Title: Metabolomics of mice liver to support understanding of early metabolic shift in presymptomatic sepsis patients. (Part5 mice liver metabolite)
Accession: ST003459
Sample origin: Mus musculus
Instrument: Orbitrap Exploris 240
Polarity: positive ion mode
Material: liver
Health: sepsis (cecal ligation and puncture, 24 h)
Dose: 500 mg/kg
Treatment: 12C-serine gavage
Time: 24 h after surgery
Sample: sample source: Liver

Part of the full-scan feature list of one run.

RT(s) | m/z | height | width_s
747 | 350.326 | 1.7e5 | 9
747 | 377.326 | 9.7e4 | 7
747 | 243.195 | 8.5e4 | 164
747 | 387.311 | 7.2e4 | 3
747 | 70.073 | 7.1e4 | 7
747 | 305.247 | 8.8e4 | 4
747 | 347.125 | 7.6e4 | 28
747 | 716.437 | 7.3e4 | 3
747 | 315.253 | 6.2e4 | 10
748 | 109.065 | 8.1e4 | 88
748 | 193.970 | 7.7e4 | 12
748 | 334.304 | 5.9e4 | 5
748 | 397.272 | 5.8e4 | 10
749 | 313.178 | 7.1e4 | 22
749 | 369.384 | 6.8e4 | 12
749 | 246.863 | 6.3e4 | 14
749 | 195.100 | 6.2e4 | 7
749 | 348.275 | 2.4e5 | 7
749 | 818.606 | 1.2e5 | 97
749 | 278.246 | 5.6e4 | 5
750 | 213.185 | 7.1e4 | 20
750 | 85.101 | 6.8e4 | 14
750 | 150.112 | 6.6e4 | 3
751 | 760.463 | 6.7e4 | 7
751 | 510.400 | 2.1e5 | 7
751 | 119.086 | 6.2e4 | 12
752 | 315.134 | 8.4e4 | 22
752 | 297.082 | 8.2e4 | 5
752 | 579.362 | 8.0e4 | 20
752 | 139.075 | 6.6e4 | 8
752 | 144.102 | 6.3e4 | 9
753 | 149.961 | 4.3e5 | 3
753 | 148.977 | 3.4e5 | 3
753 | 517.779 | 1.6e5 | 5
753 | 131.070 | 1.1e5 | 24
753 | 337.932 | 8.0e4 | 12
753 | 152.969 | 7.5e4 | 34
753 | 331.889 | 6.7e4 | 9
753 | 143.107 | 5.7e4 | 6
753 | 174.962 | 7.6e4 | 22
753 | 220.935 | 6.3e4 | 16
754 | 469.296 | 8.6e4 | 17
754 | 491.309 | 7.1e4 | 28
754 | 172.170 | 6.9e4 | 22
754 | 230.183 | 6.5e4 | 7
755 | 609.380 | 9.0e4 | 25
755 | 760.580 | 7.6e4 | 9
755 | 285.298 | 7.1e4 | 12
755 | 466.374 | 1.2e5 | 9
755 | 546.488 | 8.0e4 | 23
755 | 197.154 | 7.0e4 | 13
755 | 287.269 | 6.0e4 | 12
755 | 230.890 | 5.4e4 | 6
756 | 200.164 | 8.9e4 | 20
756 | 193.143 | 8.3e4 | 84
756 | 129.048 | 7.4e4 | 9
756 | 282.204 | 6.8e4 | 19
756 | 469.329 | 6.2e4 | 7
757 | 144.983 | 9.5e4 | 27
757 | 246.863 | 7.6e4 | 43
757 | 67.054 | 6.4e4 | 11
757 | 632.277 | 6.3e4 | 15
757 | 154.123 | 6.3e4 | 9
757 | 422.311 | 6.0e4 | 6
757 | 804.490 | 5.8e4 | 7
757 | 431.777 | 7.6e4 | 3
757 | 187.133 | 7.0e4 | 19
758 | 716.552 | 1.3e5 | 12
758 | 244.227 | 6.3e4 | 15
758 | 233.175 | 6.0e4 | 14
758 | 423.275 | 5.4e4 | 5
759 | 521.829 | 8.5e4 | 22
759 | 127.075 | 6.7e4 | 17
759 | 245.051 | 6.5e4 | 12
759 | 511.327 | 5.7e4 | 6
759 | 672.526 | 2.0e5 | 12
759 | 472.780 | 7.7e4 | 8
759 | 591.496 | 7.4e4 | 7
759 | 237.185 | 6.9e4 | 16
759 | 103.075 | 6.8e4 | 10
759 | 481.891 | 6.8e4 | 9
759 | 215.126 | 6.3e4 | 5
759 | 448.350 | 5.9e4 | 6
759 | 402.358 | 5.8e4 | 9
760 | 187.096 | 7.6e4 | 19
760 | 199.133 | 6.6e4 | 13
760 | 279.232 | 6.5e4 | 18
760 | 253.946 | 5.4e4 | 8
761 | 193.159 | 7.1e4 | 15
761 | 134.997 | 6.6e4 | 6
761 | 153.127 | 6.4e4 | 24
761 | 564.359 | 7.8e4 | 20
761 | 380.337 | 7.7e4 | 20
761 | 168.102 | 6.7e4 | 9
761 | 684.203 | 6.1e4 | 5
761 | 143.107 | 6.1e4 | 12
762 | 343.296 | 7.3e4 | 7
762 | 135.102 | 5.6e4 | 7
763 | 281.247 | 9.1e4 | 18
763 | 121.101 | 8.4e4 | 200
